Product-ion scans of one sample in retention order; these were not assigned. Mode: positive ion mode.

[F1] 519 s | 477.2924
253.043 | 100; 309.104 | 72; 365.168 | 26; 254.046 | 12; 147.117 | 11
271.056 | 9; 366.173 | 8; 310.107 | 7; 327.114 | 5; 350.136 | 4
475.316 | 4; 105.071 | 3; 328.119 | 3; 253.149 | 3

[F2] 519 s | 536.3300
282.280 | 100; 365.169 | 70; 253.042 | 62; 309.105 | 53; 254.046 | 20
310.108 | 19; 281.295 | 13; 366.169 | 12; 147.116 | 10; 283.283 | 10
299.305 | 8; 383.184 | 8; 421.226 | 7; 499.272 | 6; 327.119 | 5
478.311 | 5; 395.847 | 4; 272.058 | 4

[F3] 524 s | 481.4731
282.277 | 100; 226.217 | 89; 243.241 | 24; 227.222 | 19; 299.306 | 16
225.231 | 16; 283.285 | 16; 281.303 | 11; 463.457 | 6; 198.183 | 5
254.243 | 5; 195.099 | 5; 228.223 | 5; 199.149 | 4; 479.434 | 4
191.178 | 4

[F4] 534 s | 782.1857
184.075 | 100; 782.194 | 34; 301.065 | 10; 373.098 | 9; 359.072 | 8
357.064 | 8; 356.072 | 7; 361.022 | 7; 362.025 | 6; 355.071 | 6
146.981 | 6; 300.064 | 6; 430.082 | 5; 432.084 | 5; 359.029 | 5
156.096 | 4; 191.072 | 4; 309.114 | 4

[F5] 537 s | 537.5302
282.279 | 100; 262.253 | 88; 263.255 | 38; 299.308 | 21; 283.284 | 20
281.296 | 19; 250.254 | 9; 256.261 | 6; 264.272 | 6; 155.964 | 6
193.080 | 6; 280.272 | 5; 309.110 | 5; 283.025 | 5; 311.288 | 5
535.436 | 5; 284.277 | 5; 364.173 | 5

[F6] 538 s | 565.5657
282.278 | 100; 310.311 | 85; 309.328 | 22; 283.281 | 17; 327.334 | 14
299.309 | 11; 563.395 | 9; 311.313 | 9; 563.466 | 7; 254.171 | 6
135.118 | 6; 562.396 | 6; 228.187 | 6

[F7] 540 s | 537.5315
282.280 | 100; 283.282 | 24; 299.305 | 16; 264.269 | 13; 265.268 | 8
365.167 | 8; 262.256 | 6; 281.297 | 5; 284.299 | 5; 95.087 | 5
415.812 | 4; 419.227 | 4; 189.161 | 4

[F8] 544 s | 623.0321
623.032 | 100; 540.006 | 98; 477.989 | 36; 558.017 | 34; 475.995 | 23
393.971 | 22; 455.988 | 20; 413.977 | 13; 415.972 | 13; 541.008 | 11
331.954 | 10; 351.959 | 7; 289.944 | 7; 457.983 | 7; 353.958 | 5
478.988 | 4; 291.939 | 4; 290.930 | 4

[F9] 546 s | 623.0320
623.033 | 100; 540.006 | 88; 477.990 | 35; 558.016 | 31; 393.971 | 20
475.993 | 19; 455.988 | 15; 413.977 | 14; 415.973 | 13; 541.009 | 12
331.953 | 10; 351.959 | 9; 289.942 | 6; 457.985 | 5; 478.988 | 5
353.957 | 4

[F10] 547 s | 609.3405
609.343 | 100; 310.314 | 8; 282.273 | 5; 308.295 | 5; 280.270 | 4
297.291 | 4; 283.118 | 4; 328.345 | 4; 607.325 | 4; 283.283 | 4
159.120 | 4

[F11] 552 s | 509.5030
282.279 | 100; 254.246 | 78; 255.250 | 20; 283.281 | 16; 299.306 | 15
253.264 | 14; 281.297 | 12; 271.276 | 11; 226.216 | 8; 310.308 | 7
227.221 | 3; 311.327 | 3; 507.309 | 2; 300.303 | 2; 137.092 | 2
287.176 | 2; 272.274 | 2; 256.261 | 2

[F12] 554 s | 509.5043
254.248 | 100; 282.279 | 96; 226.215 | 31; 310.312 | 24; 283.283 | 16
255.249 | 16; 299.304 | 13; 253.267 | 12; 281.294 | 9; 271.279 | 7
309.320 | 6; 243.244 | 4; 311.315 | 4; 227.228 | 3; 327.328 | 2
300.312 | 2; 509.504 | 2; 293.204 | 2

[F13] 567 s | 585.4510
585.449 | 100; 558.018 | 15; 280.268 | 8; 331.951 | 7; 583.500 | 7
264.280 | 7; 177.126 | 6; 308.298 | 6; 529.390 | 6; 530.384 | 6
263.230 | 5; 475.996 | 5; 263.160 | 5; 486.376 | 5; 125.992 | 5
310.307 | 5; 334.164 | 4; 529.339 | 4

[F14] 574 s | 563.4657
209.118 | 100; 237.113 | 68; 282.278 | 43; 310.312 | 41; 210.120 | 14
207.100 | 14; 309.325 | 12; 281.297 | 12; 181.051 | 10; 311.312 | 10
153.056 | 8; 561.448 | 8; 299.305 | 8; 327.339 | 8; 231.141 | 7
238.116 | 7; 191.104 | 6; 283.286 | 6

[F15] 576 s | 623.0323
623.032 | 100; 540.006 | 91; 477.989 | 35; 558.016 | 28; 475.993 | 20
455.988 | 20; 393.971 | 19; 413.977 | 13; 415.971 | 12; 541.009 | 12
331.954 | 10; 351.960 | 9; 289.944 | 6; 457.985 | 6; 353.956 | 6
269.938 | 5; 395.965 | 4; 559.017 | 4

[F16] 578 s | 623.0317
540.006 | 100; 623.033 | 97; 477.989 | 41; 558.016 | 34; 475.992 | 24
393.970 | 22; 455.987 | 22; 413.976 | 12; 415.972 | 11; 331.954 | 10
541.008 | 10; 351.959 | 9; 289.945 | 7; 457.984 | 6; 333.948 | 5
478.987 | 5; 373.965 | 4; 395.968 | 4

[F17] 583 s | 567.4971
567.495 | 100; 282.278 | 68; 310.310 | 66; 311.314 | 18; 283.279 | 17
327.336 | 10; 299.304 | 10; 281.292 | 6; 309.323 | 5; 209.117 | 4
160.040 | 4; 270.059 | 4; 225.218 | 4

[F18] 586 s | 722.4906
551.328 | 100; 495.265 | 91; 607.391 | 85; 663.453 | 45; 552.331 | 36
685.435 | 35; 608.395 | 35; 496.269 | 27; 664.455 | 21; 439.202 | 17
609.398 | 7; 553.335 | 6; 665.460 | 6; 497.271 | 4; 440.206 | 3
383.141 | 3; 686.435 | 1; 610.401 | 1

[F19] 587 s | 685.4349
685.435 | 100; 553.338 | 1

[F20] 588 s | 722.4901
551.328 | 100; 495.265 | 95; 607.391 | 74; 685.437 | 40; 663.454 | 38
552.331 | 35; 496.270 | 30; 608.393 | 28; 439.202 | 18; 664.458 | 15
553.335 | 7; 609.398 | 6; 440.209 | 6; 497.271 | 5; 665.463 | 4
383.143 | 3; 686.437 | 2; 441.208 | 1

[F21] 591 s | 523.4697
523.468 | 100; 187.033 | 3; 208.041 | 3; 398.180 | 3

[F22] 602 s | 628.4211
572.376 | 100; 573.375 | 45; 574.371 | 32; 588.403 | 30; 543.336 | 24
605.405 | 23; 585.383 | 23; 571.369 | 22; 531.319 | 22; 587.393 | 20
311.079 | 20; 589.408 | 18; 625.030 | 18; 607.421 | 15; 532.316 | 14
529.319 | 13; 530.320 | 13; 297.061 | 12

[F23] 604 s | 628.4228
572.372 | 100; 530.327 | 65; 573.374 | 55; 574.375 | 45; 588.405 | 31
587.401 | 30; 585.389 | 29; 529.313 | 28; 311.078 | 27; 605.410 | 25
571.361 | 24; 532.334 | 22; 291.089 | 22; 625.542 | 21; 606.412 | 19
589.389 | 18; 531.337 | 17; 543.334 | 17

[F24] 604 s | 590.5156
107.050 | 100; 149.060 | 66; 163.111 | 35; 310.305 | 14; 167.068 | 10
150.063 | 10; 108.051 | 9; 205.121 | 8; 219.177 | 7; 588.391 | 7
164.113 | 5; 587.544 | 5; 206.137 | 5; 419.350 | 4; 309.324 | 4
336.125 | 4; 220.179 | 4; 147.082 | 3

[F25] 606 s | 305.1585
305.155 | 100; 175.092 | 9; 198.020 | 6; 187.023 | 6; 104.964 | 6
189.002 | 5; 204.091 | 5; 241.965 | 5

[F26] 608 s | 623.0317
623.032 | 100; 540.006 | 99; 477.989 | 43; 558.017 | 37; 393.970 | 24
475.992 | 22; 455.988 | 20; 415.973 | 16; 413.978 | 15; 541.007 | 13
331.952 | 12; 351.959 | 10; 457.985 | 7; 353.954 | 6; 287.946 | 6
289.945 | 5; 291.935 | 4; 395.966 | 4

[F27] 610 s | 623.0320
540.006 | 100; 623.032 | 95; 558.016 | 36; 477.988 | 35; 393.970 | 21
455.988 | 20; 475.996 | 20; 413.976 | 15; 331.953 | 13; 415.974 | 11
541.010 | 10; 351.960 | 9; 457.985 | 7; 289.945 | 7; 329.959 | 6
269.936 | 5; 478.988 | 5; 290.927 | 5

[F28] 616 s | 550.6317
550.631 | 100; 310.307 | 10; 189.158 | 8; 259.984 | 5; 282.285 | 5
385.233 | 4

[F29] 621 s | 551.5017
551.498 | 100; 115.964 | 10; 282.285 | 7; 549.369 | 6; 133.976 | 5
203.028 | 5; 135.966 | 5; 183.060 | 5

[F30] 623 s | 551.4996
551.502 | 100; 298.348 | 11; 117.960 | 9; 166.127 | 6; 453.965 | 6
113.021 | 5; 280.160 | 5; 549.307 | 5

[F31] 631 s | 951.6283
951.630 | 100; 317.152 | 29; 374.218 | 9; 318.158 | 8; 373.223 | 6
500.932 | 5; 281.092 | 5

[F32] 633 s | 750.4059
709.380 | 100; 711.379 | 55; 710.381 | 48; 712.384 | 17; 693.351 | 3
713.395 | 2; 750.404 | 2; 158.963 | 2; 206.894 | 2; 172.116 | 2
297.283 | 1; 710.321 | 1

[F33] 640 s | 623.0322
623.031 | 100; 540.007 | 100; 477.990 | 38; 558.018 | 36; 455.987 | 26
393.968 | 24; 475.993 | 24; 413.976 | 20; 415.970 | 17; 541.010 | 17
331.953 | 13; 457.985 | 13; 351.959 | 11; 478.990 | 7; 274.929 | 7
353.958 | 7; 559.020 | 7; 291.935 | 7

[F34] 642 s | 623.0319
540.005 | 100; 623.034 | 90; 477.989 | 36; 558.018 | 35; 455.985 | 25
393.972 | 25; 475.988 | 24; 415.970 | 16; 413.977 | 13; 541.008 | 13
351.960 | 13; 331.956 | 11; 457.982 | 9; 287.948 | 7; 269.937 | 7
289.941 | 7; 291.940 | 5; 245.939 | 5

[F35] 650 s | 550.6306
550.629 | 100; 299.063 | 6; 298.335 | 5; 175.117 | 5; 133.979 | 5
196.082 | 5; 427.218 | 5; 239.236 | 5; 226.994 | 5

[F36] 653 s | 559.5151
559.517 | 100; 557.444 | 6; 149.004 | 5; 490.184 | 5; 142.945 | 5
177.053 | 5

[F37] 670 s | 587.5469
587.548 | 100; 251.114 | 5; 123.040 | 4; 129.991 | 4; 585.429 | 4
380.828 | 4; 261.105 | 4; 321.148 | 3; 476.302 | 3

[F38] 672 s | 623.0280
540.007 | 100; 623.032 | 90; 477.988 | 43; 558.018 | 35; 393.971 | 23
455.988 | 20; 415.976 | 18; 541.009 | 16; 621.414 | 14; 475.994 | 13
457.975 | 11; 413.982 | 11; 478.995 | 10; 331.951 | 10; 373.963 | 9
289.946 | 8; 168.002 | 7; 269.937 | 7

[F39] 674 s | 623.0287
623.037 | 100; 540.004 | 97; 477.988 | 48; 475.996 | 37; 558.015 | 35
415.973 | 25; 455.987 | 20; 331.952 | 20; 393.969 | 18; 351.966 | 17
413.973 | 14; 333.957 | 12; 290.927 | 10; 288.932 | 10; 248.978 | 9
478.982 | 8; 287.947 | 8; 477.004 | 8

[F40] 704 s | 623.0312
540.006 | 100; 623.032 | 99; 477.990 | 50; 558.013 | 39; 393.973 | 33
455.986 | 32; 475.997 | 31; 413.981 | 27; 289.944 | 22; 541.011 | 16
331.955 | 16; 415.973 | 14; 395.963 | 12; 269.938 | 11; 265.944 | 10
309.955 | 10; 621.442 | 10; 352.950 | 9

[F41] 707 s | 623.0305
540.002 | 100; 623.033 | 73; 558.020 | 36; 477.989 | 34; 475.991 | 33
455.989 | 19; 331.950 | 19; 621.412 | 14; 415.977 | 12; 351.958 | 12
395.964 | 11; 413.978 | 10; 292.919 | 10; 393.968 | 9; 309.952 | 9
290.929 | 8; 232.999 | 8; 289.945 | 7

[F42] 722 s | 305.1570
305.155 | 100; 212.238 | 7; 206.969 | 3; 209.868 | 3

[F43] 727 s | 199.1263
181.117 | 100; 169.079 | 26; 182.118 | 20; 132.959 | 8; 107.055 | 8
138.059 | 7; 170.079 | 7; 183.110 | 7; 133.073 | 6; 153.086 | 6
139.059 | 5; 153.046 | 5; 156.167 | 5; 139.031 | 5

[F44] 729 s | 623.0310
540.003 | 100; 623.031 | 89; 477.992 | 44; 475.995 | 27; 558.016 | 26
455.985 | 18; 415.973 | 18; 393.972 | 17; 541.011 | 13; 331.953 | 12
413.977 | 11; 289.939 | 10; 329.954 | 10; 457.983 | 8; 216.922 | 7
621.412 | 6; 353.960 | 6; 352.950 | 6

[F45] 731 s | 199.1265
181.115 | 100; 169.080 | 17; 182.118 | 15; 132.960 | 13; 153.085 | 8
153.048 | 6; 173.039 | 4; 154.054 | 4; 169.044 | 3; 123.035 | 3
199.125 | 3; 174.104 | 2; 121.021 | 2; 157.183 | 2; 183.115 | 2
109.952 | 2; 155.055 | 2; 95.062 | 2

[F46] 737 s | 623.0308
540.005 | 100; 623.030 | 93; 477.987 | 33; 558.016 | 30; 475.993 | 21
455.988 | 18; 413.976 | 14; 393.970 | 14; 415.973 | 13; 331.955 | 10
457.982 | 9; 351.961 | 8; 541.009 | 8; 289.950 | 6; 411.982 | 5
333.948 | 5; 291.938 | 5; 353.957 | 5

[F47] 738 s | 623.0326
623.032 | 100; 540.006 | 99; 477.990 | 40; 558.016 | 33; 475.994 | 21
393.971 | 21; 455.987 | 19; 415.971 | 15; 413.977 | 11; 331.956 | 11
541.006 | 10; 351.961 | 8; 457.982 | 7; 289.943 | 6; 329.958 | 6
269.936 | 5; 353.958 | 5; 287.951 | 5

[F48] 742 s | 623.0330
623.031 | 100; 540.006 | 87; 477.989 | 41; 558.018 | 31; 475.992 | 20
393.971 | 19; 455.987 | 18; 415.973 | 14; 541.009 | 11; 413.975 | 11
331.954 | 9; 351.962 | 6; 289.943 | 5; 395.968 | 5; 478.985 | 5
559.018 | 5; 457.982 | 4; 329.958 | 4

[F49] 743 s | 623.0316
623.032 | 100; 540.005 | 93; 477.988 | 39; 558.018 | 30; 475.993 | 21
393.970 | 19; 455.987 | 19; 415.972 | 13; 413.976 | 12; 331.953 | 10
541.006 | 10; 351.962 | 6; 289.943 | 6; 457.980 | 6; 395.966 | 5
373.963 | 4; 269.935 | 4; 478.983 | 4

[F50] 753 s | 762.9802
695.975 | 100; 677.959 | 56; 739.965 | 49; 721.954 | 42; 602.022 | 41
540.011 | 27; 719.971 | 23; 696.981 | 20; 693.965 | 17; 741.986 | 16
622.040 | 15; 266.916 | 15; 519.996 | 11; 678.976 | 11; 711.981 | 11
502.006 | 10; 675.969 | 10; 737.974 | 10

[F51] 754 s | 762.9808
695.977 | 100; 677.963 | 98; 721.948 | 80; 739.963 | 67; 602.022 | 47
696.986 | 24; 540.005 | 22; 705.980 | 18; 655.956 | 17; 457.979 | 14
693.956 | 14; 622.032 | 13; 719.970 | 12; 519.997 | 12; 678.972 | 11
477.993 | 11; 711.970 | 11; 722.953 | 10

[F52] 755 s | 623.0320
623.032 | 100; 540.006 | 100; 477.989 | 42; 558.017 | 36; 393.971 | 23
475.995 | 20; 455.987 | 18; 415.972 | 15; 413.976 | 14; 541.010 | 13
331.952 | 11; 351.962 | 8; 289.943 | 7; 457.983 | 6; 329.958 | 5
290.928 | 5; 353.955 | 5; 287.947 | 5

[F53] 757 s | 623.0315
623.032 | 100; 540.006 | 99; 477.989 | 40; 558.017 | 34; 393.971 | 20
475.994 | 19; 455.988 | 18; 415.972 | 13; 413.977 | 13; 541.009 | 12
331.954 | 11; 351.959 | 9; 289.943 | 7; 457.984 | 5; 478.988 | 4
269.937 | 4; 287.948 | 4; 559.021 | 4

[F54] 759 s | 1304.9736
701.964 | 100; 703.961 | 28; 1304.975 | 19; 622.036 | 11; 724.975 | 9
702.972 | 8; 683.959 | 8; 705.981 | 6; 704.951 | 6; 178.970 | 4
685.956 | 4; 711.966 | 4; 684.944 | 4; 713.962 | 3; 474.026 | 3
869.918 | 3; 901.536 | 3; 396.876 | 3

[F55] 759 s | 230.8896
228.931 | 100; 182.926 | 92; 148.085 | 67; 149.087 | 63; 210.924 | 60
192.909 | 57; 204.950 | 55; 124.086 | 51; 226.894 | 50; 174.901 | 47
112.933 | 32; 184.866 | 30; 172.087 | 27; 188.117 | 27; 177.962 | 26
163.093 | 26; 125.090 | 25; 181.950 | 25

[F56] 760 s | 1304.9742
701.960 | 100; 703.959 | 45; 1304.974 | 29; 622.025 | 18; 702.963 | 13
683.948 | 11; 711.949 | 9; 266.909 | 9; 724.974 | 8; 705.980 | 8
685.948 | 6; 704.959 | 6; 623.034 | 5; 851.916 | 5; 324.910 | 4
290.926 | 4; 248.902 | 4; 274.904 | 4

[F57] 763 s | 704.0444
644.013 | 100; 645.019 | 19; 622.037 | 13; 602.021 | 8; 270.980 | 6
544.108 | 5; 273.953 | 5; 360.848 | 5; 545.068 | 5; 670.663 | 4
436.006 | 4; 657.139 | 4; 346.865 | 4; 454.181 | 4

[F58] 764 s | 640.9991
602.024 | 100; 266.911 | 55; 603.038 | 50; 562.014 | 36; 250.938 | 34
622.030 | 32; 509.817 | 28; 597.724 | 27; 248.898 | 23; 429.183 | 22
453.844 | 21; 325.879 | 21; 338.844 | 21; 336.799 | 20; 621.198 | 20

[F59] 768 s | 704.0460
644.016 | 100; 645.018 | 22; 602.024 | 20; 622.025 | 9; 266.910 | 9
623.036 | 6; 540.656 | 5; 516.979 | 5; 365.342 | 5; 640.282 | 5
560.781 | 4; 530.765 | 4; 459.243 | 4; 557.876 | 4; 641.010 | 4

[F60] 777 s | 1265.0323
644.009 | 100; 622.027 | 24; 645.018 | 12; 623.044 | 4; 1138.641 | 3
1059.031 | 3; 1095.377 | 3

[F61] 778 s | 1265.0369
644.013 | 100; 622.027 | 20; 645.014 | 18; 623.027 | 7; 646.009 | 5
243.880 | 5; 1065.894 | 4; 818.684 | 4; 705.985 | 4; 795.122 | 3

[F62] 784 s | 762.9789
695.980 | 100; 677.962 | 90; 721.957 | 73; 602.020 | 49; 739.968 | 41
540.010 | 34; 520.010 | 20; 696.984 | 19; 622.030 | 19; 603.033 | 14
740.979 | 13; 693.965 | 12; 711.961 | 12; 675.977 | 12; 713.987 | 12
564.034 | 12; 435.974 | 11; 477.998 | 10

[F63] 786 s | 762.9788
677.961 | 100; 695.973 | 93; 721.956 | 65; 739.965 | 59; 602.024 | 39
540.006 | 23; 740.966 | 22; 622.030 | 22; 711.972 | 20; 696.977 | 16
477.998 | 12; 678.952 | 12; 723.004 | 9; 719.968 | 9; 722.949 | 8
720.966 | 7; 713.974 | 7; 455.989 | 7

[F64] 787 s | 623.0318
623.031 | 100; 540.005 | 96; 477.989 | 37; 558.016 | 32; 475.993 | 21
393.970 | 20; 455.987 | 18; 413.976 | 14; 415.972 | 12; 331.953 | 10
541.008 | 10; 351.960 | 9; 457.984 | 7; 289.943 | 7; 478.986 | 5
395.967 | 4; 353.955 | 4; 559.019 | 4

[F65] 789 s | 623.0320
623.032 | 100; 540.006 | 87; 477.989 | 35; 558.017 | 28; 475.993 | 21
393.970 | 18; 455.988 | 16; 413.977 | 12; 415.972 | 10; 541.010 | 10
331.953 | 9; 351.959 | 8; 289.943 | 6; 457.983 | 5; 353.958 | 5
290.927 | 4; 333.949 | 4; 269.936 | 4

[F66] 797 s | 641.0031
602.019 | 100; 622.023 | 27; 641.005 | 26; 603.034 | 22; 539.994 | 16
540.029 | 15; 301.003 | 14; 467.133 | 14

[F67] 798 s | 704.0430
644.010 | 100; 645.013 | 21; 602.020 | 18; 685.983 | 5; 444.823 | 4
659.982 | 4

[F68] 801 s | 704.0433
644.014 | 100; 602.027 | 29; 645.017 | 22; 622.025 | 7; 540.007 | 7
685.973 | 6; 603.017 | 6; 646.019 | 6; 623.031 | 5; 573.289 | 5

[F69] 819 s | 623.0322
623.031 | 100; 540.006 | 94; 477.989 | 37; 558.017 | 35; 393.971 | 22
475.993 | 21; 455.989 | 19; 413.977 | 14; 415.973 | 14; 331.954 | 11
541.010 | 10; 351.961 | 8; 289.943 | 7; 457.982 | 6; 353.954 | 5
559.018 | 4; 269.937 | 4; 478.986 | 4

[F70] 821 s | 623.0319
623.031 | 100; 540.006 | 97; 477.989 | 38; 558.016 | 35; 475.993 | 24
393.970 | 21; 455.987 | 20; 415.971 | 13; 541.008 | 12; 413.977 | 12
331.953 | 10; 351.959 | 8; 457.983 | 6; 289.942 | 6; 287.948 | 4
353.956 | 4; 373.962 | 4; 478.990 | 4

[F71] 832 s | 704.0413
644.010 | 100; 602.027 | 16; 645.012 | 10; 518.009 | 5; 124.121 | 4

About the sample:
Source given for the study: Chordata
MS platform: maXis
Material: feces (bile acid extract)
Health: no disease reported
Extract: methanol (100%)
Method: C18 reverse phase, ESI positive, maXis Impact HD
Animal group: reptile
Dataset: TEST Bile Acids
Repository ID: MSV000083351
